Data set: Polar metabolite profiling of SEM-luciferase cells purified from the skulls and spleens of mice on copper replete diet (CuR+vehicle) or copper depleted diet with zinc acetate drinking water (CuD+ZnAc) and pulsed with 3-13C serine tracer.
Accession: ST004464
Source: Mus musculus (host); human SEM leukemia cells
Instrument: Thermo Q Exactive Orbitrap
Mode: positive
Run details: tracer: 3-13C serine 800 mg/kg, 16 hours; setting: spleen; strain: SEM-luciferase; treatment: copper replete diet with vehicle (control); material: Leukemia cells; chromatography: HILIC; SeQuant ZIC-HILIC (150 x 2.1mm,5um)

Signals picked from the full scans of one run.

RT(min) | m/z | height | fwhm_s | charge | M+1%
6.27 | 113.023 | 4.9e5 | 17 | - | -
6.27 | 761.557 | 4.7e5 | 60 | - | -
6.27 | 171.074 | 4.5e5 | 15 | - | -
6.27 | 118.065 | 4.2e5 | 23 | - | -
6.27 | 708.482 | 3.7e5 | 69 | - | -
6.27 | 144.096 | 3.6e5 | 16 | - | -
6.27 | 267.040 | 2.8e5 | 20 | - | -
6.27 | 173.044 | 2.8e5 | 20 | - | -
6.27 | 273.246 | 2.8e5 | 69 | - | -
6.27 | 396.177 | 2.7e5 | 40 | - | -
6.27 | 450.144 | 2.4e5 | 13 | - | -
6.27 | 411.355 | 2.2e5 | 109 | - | -
6.27 | 389.012 | 2.2e5 | 25 | - | -
6.27 | 468.361 | 2.1e5 | 71 | - | -
6.27 | 506.224 | 2.0e5 | 71 | - | -
6.27 | 746.533 | 1.8e5 | 37 | - | -
6.27 | 556.083 | 1.7e5 | 15 | - | -
6.27 | 472.311 | 1.6e5 | 124 | - | -
6.27 | 453.148 | 1.6e5 | 13 | - | -
6.27 | 210.111 | 1.6e5 | 14 | - | -
6.27 | 221.110 | 1.5e5 | 14 | - | -
6.27 | 121.064 | 1.5e5 | 10 | - | -
6.27 | 179.033 | 1.4e5 | 9 | - | -
6.27 | 517.044 | 1.4e5 | 6 | - | -
6.27 | 337.315 | 1.3e5 | 14 | - | -
6.27 | 156.065 | 1.3e5 | 32 | - | -
6.27 | 129.091 | 1.3e5 | 6 | - | -
6.27 | 420.296 | 1.3e5 | 87 | - | -
6.29 | 353.308 | 2.2e5 | 64 | - | -
6.29 | 129.064 | 2.0e5 | 14 | - | -
6.29 | 114.110 | 1.8e5 | 117 | - | -
6.29 | 186.148 | 1.5e5 | 71 | - | -
6.29 | 240.191 | 1.3e5 | 16 | - | -
6.29 | 287.243 | 1.2e5 | 39 | - | -
6.29 | 449.312 | 1.1e5 | 21 | - | -
6.29 | 397.357 | 1.0e5 | 35 | - | -
6.31 | 85.076 | 5.7e5 | 9 | - | -
6.31 | 326.071 | 5.2e5 | 20 | - | -
6.31 | 278.078 | 3.5e5 | 22 | - | -
6.31 | 185.044 | 2.4e5 | 17 | - | -
6.31 | 569.075 | 2.3e5 | 14 | - | -
6.31 | 247.082 | 1.7e5 | 72 | - | -
6.31 | 160.096 | 1.7e5 | 88 | - | -
6.31 | 125.090 | 1.7e5 | 6 | - | -
6.31 | 242.170 | 1.7e5 | 74 | - | -
6.31 | 201.050 | 1.6e5 | 9 | - | -
6.31 | 172.115 | 1.4e5 | 6 | - | -
6.31 | 187.097 | 1.4e5 | 12 | - | -
6.31 | 296.086 | 1.3e5 | 8 | - | -
6.31 | 703.541 | 1.2e5 | 20 | - | -
6.31 | 118.090 | 1.0e5 | 13 | - | -
6.32 | 750.375 | 3.4e5 | 30 | 1 | 50
6.32 | 230.182 | 3.3e5 | 30 | - | -
6.32 | 438.196 | 3.1e5 | 119 | - | -
6.32 | 156.149 | 2.7e5 | 99 | - | -
6.32 | 426.346 | 2.7e5 | 110 | - | -
6.32 | 371.039 | 2.2e5 | 15 | - | -
6.32 | 256.087 | 2.1e5 | 25 | - | -
6.32 | 179.063 | 2.0e5 | 206 | - | -
6.32 | 119.085 | 2.0e5 | 112 | - | -
6.32 | 370.313 | 1.9e5 | 71 | - | -
6.32 | 370.149 | 1.7e5 | 110 | - | -
6.32 | 736.510 | 1.5e5 | 56 | - | -
6.32 | 109.101 | 1.4e5 | 65 | - | -
6.32 | 416.326 | 1.4e5 | 75 | - | -
6.32 | 300.057 | 1.3e5 | 21 | - | -
6.32 | 445.310 | 1.3e5 | 7 | - | -
6.32 | 320.053 | 1.3e5 | 14 | - | -
6.32 | 260.178 | 1.2e5 | 37 | - | -
6.32 | 519.227 | 1.1e5 | 13 | - | -
6.34 | 117.138 | 3.3e5 | 81 | - | -
6.34 | 461.332 | 3.2e5 | 117 | - | -
6.34 | 122.071 | 2.9e5 | 22 | - | -
6.34 | 146.081 | 2.6e5 | 22 | - | -
6.34 | 151.096 | 2.3e5 | 71 | - | -
6.34 | 144.138 | 1.9e5 | 84 | - | -
6.34 | 216.193 | 1.4e5 | 71 | - | -
6.34 | 261.061 | 1.4e5 | 36 | - | -
6.34 | 318.066 | 1.3e5 | 25 | - | -
6.36 | 195.122 | 5.1e5 | 84 | - | -
6.36 | 367.031 | 4.7e5 | 25 | - | -
6.36 | 380.129 | 3.4e5 | 14 | - | -
6.36 | 444.283 | 2.7e5 | 67 | - | -
6.36 | 247.160 | 2.3e5 | 117 | - | -
6.36 | 251.179 | 2.0e5 | 84 | - | -
6.36 | 429.363 | 2.0e5 | 94 | - | -
6.36 | 255.201 | 1.8e5 | 90 | - | -
6.36 | 159.148 | 1.7e5 | 94 | - | -
6.36 | 142.086 | 1.6e5 | 66 | - | -
6.36 | 282.123 | 1.5e5 | 45 | - | -
6.36 | 71.938 | 1.5e5 | 76 | - | -
6.36 | 366.281 | 1.4e5 | 77 | - | -
6.36 | 164.006 | 1.4e5 | 8 | - | -
6.36 | 324.276 | 1.2e5 | 37 | - | -
6.36 | 126.054 | 1.1e5 | 47 | - | -
6.36 | 172.096 | 1.1e5 | 28 | - | -
6.36 | 256.148 | 1.1e5 | 12 | - | -
6.36 | 343.131 | 9.6e4 | 27 | - | -
6.38 | 262.084 | 4.3e5 | 23 | - | -
6.38 | 784.553 | 2.8e5 | 36 | - | -
